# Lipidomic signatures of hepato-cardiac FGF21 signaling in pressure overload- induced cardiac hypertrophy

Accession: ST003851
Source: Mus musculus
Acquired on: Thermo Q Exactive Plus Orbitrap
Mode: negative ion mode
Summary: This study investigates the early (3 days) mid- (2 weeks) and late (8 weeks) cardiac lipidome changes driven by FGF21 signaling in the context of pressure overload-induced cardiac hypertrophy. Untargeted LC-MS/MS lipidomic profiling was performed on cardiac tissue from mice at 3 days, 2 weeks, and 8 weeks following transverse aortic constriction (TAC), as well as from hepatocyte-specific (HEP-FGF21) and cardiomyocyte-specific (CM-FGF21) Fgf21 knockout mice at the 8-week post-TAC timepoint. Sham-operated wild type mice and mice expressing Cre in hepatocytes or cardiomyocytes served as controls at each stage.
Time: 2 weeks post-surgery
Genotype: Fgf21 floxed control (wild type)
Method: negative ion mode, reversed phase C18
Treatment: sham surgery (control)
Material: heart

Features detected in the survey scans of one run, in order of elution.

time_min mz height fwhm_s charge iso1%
7.45 896.565 8.4e4 11 - -
7.45 212.997 8.0e4 3 - -
7.45 171.019 6.7e4 16 - -
7.45 1013.507 6.4e4 11 - -
7.46 768.556 1.4e5 12 1 56
7.46 942.555 1.3e5 11 1 66
7.46 976.508 1.0e5 13 - -
7.46 353.005 7.2e4 43 - -
7.46 517.031 6.3e4 7 - -
7.47 415.021 1.2e5 22 - -
7.47 377.025 7.8e4 17 - -
7.47 687.047 6.7e4 9 - -
7.47 344.998 6.6e4 10 - -
7.48 255.026 7.1e4 33 - -
7.48 720.499 6.6e4 5 - -
7.49 273.017 1.4e5 28 - -
7.49 525.019 8.6e4 32 - -
7.49 734.514 7.4e4 13 - -
7.49 581.025 6.6e4 23 - -
7.49 417.037 6.2e4 20 - -
7.50 220.887 1.0e5 19 - -
7.50 164.996 8.0e4 35 - -
7.50 581.044 6.7e4 30 - -
7.50 459.028 6.7e4 35 - -
7.50 244.985 6.6e4 21 - -
7.51 174.955 2.6e5 96 - -
7.51 421.013 9.1e4 37 - -
7.51 389.006 8.8e4 39 - -
7.51 206.972 8.0e4 35 - -
7.51 216.992 7.3e4 40 - -
7.51 287.033 6.5e4 20 - -
7.52 890.593 2.4e5 12 - -
7.52 217.009 7.2e4 25 - -
7.52 198.941 7.1e4 30 - -
7.52 481.030 6.6e4 38 - -
7.53 399.027 7.0e4 22 - -
7.53 340.860 6.3e4 13 - -
7.54 904.608 9.1e4 10 1 57
7.54 511.040 9.0e4 35 - -
7.54 271.001 7.2e4 36 - -
7.54 597.019 6.9e4 24 - -
7.56 986.513 1.1e5 9 - -
7.56 308.998 9.7e4 50 - -
7.56 320.998 7.4e4 33 - -
7.56 483.046 6.9e4 40 - -
7.56 433.049 6.8e4 29 - -
7.56 335.014 6.7e4 20 - -
7.56 491.016 6.7e4 8 - -
7.56 331.022 6.4e4 19 - -
7.56 224.995 6.3e4 35 - -
7.57 342.856 1.2e5 30 - -
7.57 950.559 1.2e5 10 - -
7.57 262.995 1.0e5 50 - -
7.57 449.024 7.1e4 26 - -
7.57 463.003 6.7e4 14 - -
7.57 587.015 6.5e4 7 - -
7.57 180.991 6.5e4 19 - -
7.57 515.052 6.1e4 19 - -
7.58 241.010 1.8e5 32 - -
7.58 341.858 1.0e5 27 - -
7.58 192.988 9.7e4 38 - -
7.58 479.034 8.4e4 26 - -
7.58 445.012 7.9e4 37 - -
7.58 264.991 7.6e4 34 - -
7.58 336.993 7.5e4 40 - -
7.58 541.013 7.0e4 4 - -
7.58 823.551 6.4e4 9 - -
7.58 657.057 6.1e4 35 - -
7.59 985.512 1.8e5 9 - -
7.59 891.597 1.4e5 10 - -
7.59 200.118 1.3e5 26 - -
7.59 465.018 1.3e5 34 - -
7.59 152.996 1.0e5 12 - -
7.59 776.562 8.4e4 14 - -
7.59 307.002 8.2e4 17 - -
7.59 281.006 7.2e4 33 - -
7.59 435.008 7.1e4 18 - -
7.59 171.006 6.9e4 39 - -
7.59 249.015 6.5e4 36 - -
7.60 984.513 1.1e5 11 - -
7.60 543.047 8.5e4 30 - -
7.60 951.562 8.2e4 8 - -
7.60 793.559 8.0e4 6 - -
7.60 224.998 7.1e4 35 - -
7.60 693.038 6.4e4 22 - -
7.60 381.036 6.2e4 10 - -
7.62 768.537 7.5e4 6 - -
7.62 615.046 7.2e4 45 - -
7.62 385.031 6.5e4 19 - -
7.62 174.998 6.4e4 18 - -
7.62 471.009 6.4e4 21 - -
7.63 186.998 1.1e5 30 - -
7.63 180.988 1.0e5 35 - -
7.63 369.000 7.8e4 40 - -
7.63 904.569 7.0e4 11 - -
7.63 475.022 6.9e4 32 - -
7.63 675.047 6.4e4 32 - -
7.64 915.459 9.0e4 12 - -
7.64 575.053 7.2e4 40 - -
7.64 332.998 7.0e4 20 - -
